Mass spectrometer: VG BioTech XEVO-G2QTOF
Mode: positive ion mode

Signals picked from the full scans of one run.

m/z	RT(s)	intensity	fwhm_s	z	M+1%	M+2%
135.943	798	1.9e2	8	-	-	-
156.966	798	3.8e2	8	-	-	-
131.969	798	2.5e2	3	-	-	-
183.986	798	2.1e2	8	-	-	-
145.953	798	1.4e2	23	-	-	-
172.953	798	1.1e2	4	-	-	-
161.969	799	1.8e2	3	-	-	-
183.991	799	1.7e2	7	-	-	-
160.962	799	1.3e2	7	-	-	-
140.996	799	1.2e2	3	-	-	-
149.936	799	1.2e2	3	-	-	-
241.886	800	1.2e2	4	-	-	-
187.960	800	2.6e2	7	-	-	-
112.020	800	1.2e2	4	-	-	-
149.930	801	1.2e2	5	-	-	-
186.981	801	2.2e2	10	-	-	-
202.947	801	1.8e2	2	-	-	-
210.927	801	1.3e2	6	-	-	-
154.990	802	3.2e2	13	-	-	-
195.996	802	1.1e2	4	-	-	-
142.961	804	3.4e2	11	-	-	-
163.939	804	2.6e2	7	1	8	-
137.964	804	1.3e2	6	-	-	-
258.886	804	2.4e2	22	-	-	-
180.994	804	1.3e2	4	-	-	-
139.961	805	3.3e2	3	1	18	-
114.972	805	1.5e2	5	-	-	-
89.507	806	2.4e2	6	-	-	-
142.964	806	2.3e2	3	-	-	-
190.960	806	1.1e2	3	-	-	-
169.977	806	2.4e2	9	-	-	-
89.939	806	1.7e2	2	-	-	-
263.864	806	1.4e2	2	-	-	-
241.880	807	2.3e2	3	-	-	-
163.942	807	3.9e2	3	-	-	-
202.942	807	1.2e2	2	-	-	-
200.970	807	1.1e2	8	-	-	-
154.987	808	2.7e2	4	-	-	-
172.977	808	1.3e2	7	-	-	-
161.970	808	1.2e2	5	-	-	-
126.954	808	1.1e2	5	-	-	-
199.985	808	1.9e2	3	-	-	-
111.966	808	1.2e2	10	-	-	-
96.960	809	1.9e2	7	-	-	-
186.985	809	1.6e2	4	-	-	-
159.962	809	2.6e2	3	-	-	-
275.890	810	1.5e2	6	-	-	-
202.951	810	1.5e2	9	-	-	-
187.960	810	2.2e2	5	-	-	-
89.506	810	1.2e2	4	-	-	-
156.963	812	2.5e2	4	-	-	-
107.948	812	2.1e2	7	-	-	-
183.990	812	1.3e2	7	-	-	-
156.967	812	2.2e2	6	-	-	-
136.950	813	2.0e2	4	-	-	-
258.883	813	1.6e2	9	-	-	-
97.963	813	1.1e2	5	-	-	-
163.942	813	3.7e2	2	-	-	-
146.937	813	2.0e2	6	-	-	-
199.992	813	1.1e2	6	-	-	-
129.955	813	1.2e2	4	-	-	-
161.972	814	1.7e2	2	-	-	-
131.970	814	1.3e2	6	-	-	-
145.953	814	1.8e2	2	-	-	-
193.930	814	1.5e2	2	-	-	-
263.867	814	1.2e2	2	-	-	-
140.994	814	1.2e2	9	-	-	-
137.962	814	1.2e2	4	-	-	-
241.882	815	1.9e2	2	1	14	-
182.962	815	1.8e2	1	-	-	-
96.963	815	1.5e2	3	-	-	-
153.126	815	1.2e2	3	-	-	-
186.984	815	1.7e2	2	-	-	-
131.928	815	1.4e2	2	-	-	-
100.931	816	1.4e2	2	-	-	-
183.986	816	1.3e2	3	-	-	-
172.975	816	1.3e2	4	-	-	-
154.963	816	1.7e2	6	-	-	-
184.960	816	1.7e2	3	-	-	-
140.953	816	1.3e2	2	-	-	-
139.963	817	4.6e2	45	-	-	-
171.989	817	1.3e2	3	-	-	-
178.991	817	1.1e2	3	-	-	-
145.929	817	2.5e2	5	-	-	-
169.965	817	1.3e2	4	-	-	-
142.958	817	4.0e2	4	-	-	-
172.980	817	1.4e2	3	-	-	-
147.933	818	1.3e2	2	-	-	-
169.973	819	1.9e2	1	-	-	-
128.969	819	1.4e2	2	-	-	-
202.949	819	1.3e2	5	-	-	-
182.963	819	1.7e2	6	-	-	-
186.980	819	1.3e2	5	-	-	-
163.940	819	4.0e2	9	-	-	-
145.953	821	1.8e2	6	-	-	-
183.986	821	1.4e2	3	-	-	-
100.931	821	1.2e2	3	-	-	-
202.954	821	1.2e2	4	-	-	-
263.864	822	1.2e2	3	-	-	-
112.955	822	1.2e2	4	-	-	-
136.953	822	3.4e2	11	-	-	-
187.963	822	2.3e2	7	-	-	-
154.968	822	1.9e2	4	-	-	-
131.972	822	1.6e2	3	-	-	-
235.871	822	1.2e2	3	-	-	-
164.949	823	1.9e2	3	-	-	-
241.883	823	1.7e2	2	-	-	-
187.959	823	1.7e2	3	-	-	-
154.989	823	1.7e2	8	-	-	-
143.964	823	1.1e2	3	-	-	-
164.945	824	2.2e2	3	-	-	-
161.967	824	1.9e2	1	-	-	-
258.885	824	1.7e2	3	-	-	-
182.960	825	2.1e2	7	-	-	-
140.995	825	1.8e2	4	-	-	-
171.992	825	1.3e2	5	-	-	-
191.935	825	1.2e2	1	-	-	-
241.886	826	1.8e2	2	-	-	-
100.934	826	1.9e2	6	-	-	-
128.970	826	1.2e2	3	-	-	-
111.969	826	1.2e2	2	-	-	-
186.977	826	1.2e2	5	-	-	-
187.964	826	2.9e2	3	-	-	-
97.972	827	1.3e2	3	-	-	-
100.931	827	1.6e2	11	-	-	-
145.932	828	1.5e2	4	-	-	-
241.884	828	1.3e2	4	-	-	-
263.865	828	1.2e2	4	-	-	-
142.963	830	3.2e2	4	-	-	-
171.988	830	1.2e2	2	-	-	-
183.988	831	1.3e2	5	-	-	-
180.993	831	1.2e2	2	-	-	-
140.995	831	1.3e2	2	-	-	-
145.955	832	1.8e2	7	-	-	-
156.966	832	1.7e2	2	-	-	-
186.980	832	1.7e2	3	-	-	-
184.983	833	3.1e2	2	-	-	-
145.932	833	2.4e2	3	-	-	-
182.964	833	1.9e2	3	-	-	-
187.963	834	2.4e2	14	-	-	-
182.961	834	2.0e2	8	-	-	-
154.966	834	2.0e2	2	-	-	-
241.881	834	1.4e2	1	-	-	-
131.928	834	1.2e2	4	-	-	-
258.887	835	1.9e2	3	-	-	-
116.947	835	1.6e2	2	-	-	-
235.871	835	1.5e2	3	-	-	-
140.996	835	1.3e2	2	-	-	-
154.969	836	1.4e2	2	-	-	-
100.932	836	1.6e2	4	-	-	-
154.988	836	1.4e2	2	-	-	-
146.937	837	3.9e2	2	-	-	-
97.968	837	3.3e2	4	-	-	-
164.953	837	1.3e2	6	-	-	-
164.947	837	3.1e2	15	-	-	-
145.952	837	1.4e2	5	-	-	-
183.989	837	1.2e2	3	-	-	-
186.981	837	1.5e2	4	-	-	-
161.967	839	1.9e2	4	-	-	-
154.988	839	2.1e2	3	-	-	-
193.926	839	1.5e2	3	-	-	-
143.955	840	2.7e2	2	-	-	-
145.927	840	2.6e2	12	-	-	-
154.992	841	2.1e2	2	-	-	-
96.959	841	1.2e2	3	-	-	-
263.862	841	1.6e2	2	-	-	-
140.994	842	1.8e2	2	-	-	-
96.961	842	1.5e2	3	-	-	-
117.933	843	3.0e2	2	-	-	-
131.928	843	1.1e2	2	-	-	-
169.977	843	1.7e2	2	-	-	-
186.980	844	1.4e2	3	-	-	-
182.964	844	2.2e2	3	-	-	-
146.935	845	3.1e2	6	-	-	-
161.967	845	1.8e2	2	-	-	-
100.930	845	1.2e2	7	-	-	-
199.985	845	1.4e2	2	-	-	-
172.978	846	1.5e2	4	-	-	-
171.993	846	1.2e2	4	-	-	-
107.953	846	1.8e2	2	-	-	-
97.971	848	2.0e2	6	-	-	-
258.887	848	1.5e2	5	-	-	-
147.932	849	1.5e2	3	-	-	-
186.983	849	1.2e2	4	-	-	-
139.965	850	3.3e2	4	-	-	-
146.938	850	2.8e2	4	-	-	-
169.977	850	1.7e2	5	-	-	-
142.969	850	1.3e2	2	-	-	-
187.960	851	2.6e2	3	-	-	-
156.964	851	2.5e2	2	-	-	-
143.960	851	3.1e2	3	-	-	-
171.992	851	2.4e2	2	-	-	-
107.949	851	2.3e2	2	-	-	-
184.987	851	2.0e2	5	-	-	-
96.958	851	1.2e2	3	-	-	-
112.956	852	1.2e2	3	-	-	-
182.964	852	1.5e2	3	-	-	-
100.933	852	1.2e2	3	-	-	-
145.928	852	2.9e2	4	-	-	-
182.961	852	1.7e2	3	-	-	-
139.963	853	3.4e2	4	-	-	-
184.965	853	1.1e2	2	-	-	-
164.946	853	1.5e2	3	-	-	-
117.935	853	3.1e2	6	-	-	-
146.936	853	2.1e2	3	-	-	-
96.963	853	1.3e2	4	-	-	-
143.956	853	3.3e2	2	-	-	-
169.976	854	1.3e2	4	-	-	-
142.961	854	3.5e2	5	-	-	-
97.968	854	2.7e2	3	-	-	-
154.969	854	1.6e2	3	-	-	-
154.989	854	1.4e2	11	-	-	-
100.929	855	1.3e2	5	-	-	-
136.956	856	1.7e2	3	-	-	-
171.992	856	1.7e2	4	-	-	-
187.960	858	1.6e2	2	-	-	-
156.965	858	2.0e2	6	-	-	-
156.970	859	1.5e2	4	-	-	-
184.982	860	2.1e2	2	-	-	-
128.970	861	1.1e2	2	-	-	-
159.972	861	2.7e2	3	-	-	-
182.961	861	2.0e2	4	-	-	-
187.965	861	1.4e2	4	-	-	-
164.950	861	1.1e2	3	-	-	-
159.965	862	3.3e2	2	-	-	-
145.928	862	3.7e2	2	-	-	-
276.894	862	1.5e2	2	-	-	-
169.974	862	1.4e2	2	-	-	-
117.934	862	2.8e2	8	-	-	-
172.976	863	1.7e2	3	-	-	-
171.994	863	1.7e2	4	-	-	-
107.949	863	3.4e2	2	-	-	-
146.961	863	1.3e2	3	-	-	-
184.965	863	1.2e2	2	-	-	-
184.985	864	2.6e2	4	-	-	-
223.067	864	1.1e2	6	-	-	-
145.923	864	1.2e2	2	-	-	-
143.958	865	3.3e2	9	-	-	-
128.970	865	1.3e2	4	-	-	-
258.887	867	1.6e2	5	-	-	-
136.951	867	1.4e2	4	-	-	-
146.936	867	1.8e2	3	-	-	-
164.947	867	2.0e2	7	-	-	-
161.968	867	1.7e2	4	-	-	-
171.991	867	1.6e2	7	-	-	-
142.961	868	3.2e2	4	-	-	-
112.953	868	1.2e2	3	-	-	-
96.959	869	2.0e2	2	-	-	-
187.964	869	1.4e2	5	-	-	-
97.969	870	1.8e2	7	-	-	-
182.964	870	1.4e2	4	-	-	-
149.929	870	1.2e2	2	-	-	-
89.941	870	1.1e2	3	-	-	-
161.967	871	1.9e2	3	-	-	-
275.889	871	1.5e2	2	-	-	-
154.989	871	1.2e2	3	-	-	-
164.944	871	1.2e2	2	-	-	-
143.965	872	1.3e2	2	-	-	-
159.971	872	2.9e2	4	-	-	-
184.982	872	2.5e2	7	-	-	-
163.932	873	1.4e2	5	-	-	-
161.970	873	2.0e2	4	-	-	-
136.954	874	1.1e2	6	-	-	-
96.958	874	1.8e2	3	-	-	-
186.978	874	1.5e2	5	-	-	-
200.968	874	1.1e2	4	-	-	-
142.963	876	2.9e2	3	-	-	-
145.952	876	1.6e2	4	-	-	-
142.956	876	1.5e2	4	-	-	-
111.019	876	1.4e2	3	-	-	-
258.888	876	1.6e2	1	-	-	-
129.955	876	1.2e2	5	-	-	-
139.963	876	4.3e2	5	-	-	-
143.958	876	3.4e2	1	-	-	-
107.954	876	1.9e2	5	-	-	-
171.989	876	1.3e2	6	-	-	-
96.962	877	1.8e2	4	-	-	-
171.994	877	1.6e2	15	-	-	-
156.966	878	2.0e2	10	-	-	-
140.993	878	1.6e2	2	-	-	-
187.957	878	1.2e2	8	-	-	-
143.954	879	2.1e2	2	-	-	-
153.124	879	1.2e2	2	-	-	-
97.968	879	2.1e2	10	-	-	-
145.956	879	1.2e2	2	-	-	-
241.878	880	1.1e2	3	-	-	-
182.957	880	1.7e2	3	-	-	-
136.955	880	1.2e2	3	-	-	-
184.962	881	1.4e2	3	-	-	-
154.988	881	1.1e2	5	-	-	-
116.944	881	1.3e2	1	-	-	-
117.935	882	3.3e2	3	-	-	-
149.929	882	1.4e2	2	-	-	-
136.951	883	1.8e2	9	-	-	-
128.969	883	1.3e2	2	-	-	-
154.967	883	1.3e2	3	-	-	-
158.002	883	1.2e2	3	-	-	-
182.959	883	1.1e2	4	-	-	-
145.932	883	2.8e2	3	-	-	-
153.129	883	1.2e2	5	-	-	-
202.953	883	1.2e2	6	-	-	-
146.934	885	1.4e2	3	-	-	-
187.960	886	1.6e2	4	-	-	-
145.952	886	1.4e2	6	-	-	-
142.958	886	2.8e2	5	-	-	-
143.963	887	1.3e2	2	-	-	-
146.937	887	2.1e2	4	-	-	-
164.948	887	1.2e2	8	-	-	-
143.957	888	3.4e2	5	-	-	-
128.969	888	1.2e2	3	-	-	-
159.967	889	4.1e2	4	1	15	-
182.961	889	1.4e2	2	-	-	-
143.963	890	1.9e2	3	-	-	-
147.930	891	1.2e2	3	-	-	-
182.963	892	2.6e2	2	-	-	-
142.961	892	2.9e2	5	-	-	-
129.952	892	1.3e2	4	-	-	-
128.969	892	1.1e2	4	-	-	-
139.963	892	2.4e2	9	-	-	-
153.124	894	1.2e2	6	-	-	-
159.970	895	2.4e2	4	-	-	-
139.960	895	2.4e2	3	-	-	-
258.888	895	1.8e2	2	-	-	-
89.940	896	1.5e2	3	-	-	-
183.987	896	1.1e2	2	-	-	-
146.938	897	1.4e2	3	-	-	-
159.958	898	1.3e2	7	-	-	-
158.002	898	1.2e2	3	-	-	-
171.988	898	1.1e2	4	-	-	-
96.959	899	2.1e2	2	-	-	-
